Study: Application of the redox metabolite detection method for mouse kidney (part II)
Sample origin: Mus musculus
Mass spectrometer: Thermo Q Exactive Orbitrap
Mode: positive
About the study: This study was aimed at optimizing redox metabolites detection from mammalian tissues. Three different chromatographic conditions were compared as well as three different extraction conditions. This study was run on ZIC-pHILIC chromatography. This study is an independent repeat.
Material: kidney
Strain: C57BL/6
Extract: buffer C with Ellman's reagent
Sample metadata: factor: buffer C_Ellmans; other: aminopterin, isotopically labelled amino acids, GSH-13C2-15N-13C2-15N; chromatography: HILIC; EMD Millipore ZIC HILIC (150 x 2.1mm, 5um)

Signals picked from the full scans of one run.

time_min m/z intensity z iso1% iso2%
13.35 162.132 1.1e5 - - -
13.35 141.051 7.6e4 - - -
13.35 201.973 5.4e4 - - -
13.38 244.933 6.4e4 - - -
13.38 140.959 5.2e4 - - -
13.42 799.049 1.0e5 - - -
13.42 338.341 5.5e4 - - -
13.46 399.251 1.8e5 - - -
13.46 329.218 1.1e5 - - -
13.46 319.161 7.8e4 - - -
13.49 261.192 1.3e5 - - -
13.57 149.060 4.6e4 - - -
13.64 115.075 4.9e4 - - -
13.64 214.032 4.8e4 - - -
13.67 347.142 2.1e5 - - -
13.67 487.214 9.9e4 - - -
13.71 322.910 7.2e4 - - -
13.71 170.118 5.0e4 - - -
13.71 154.086 4.8e4 - - -
13.71 147.076 4.8e4 - - -
13.75 400.887 5.2e4 - - -
13.78 236.897 5.5e4 - - -
13.86 714.476 1.6e5 - - -
13.89 160.076 4.8e5 1 11 -
13.89 779.519 1.4e5 - - -
13.89 779.610 1.4e5 - - -
13.89 779.793 1.1e5 - - -
13.89 157.170 9.2e4 - - -
13.93 659.902 2.2e5 - - -
13.93 933.464 9.0e4 - - -
13.93 659.980 8.4e4 - - -
13.93 659.594 8.3e4 - - -
13.97 714.560 2.4e5 - - -
14.00 714.644 2.6e5 - - -
14.03 714.727 2.7e5 - - -
14.03 659.748 1.3e5 - - -
14.03 779.337 7.9e4 - - -
14.03 857.470 6.9e4 - - -
14.03 660.056 5.6e4 - - -
14.05 714.978 1.6e5 - - -
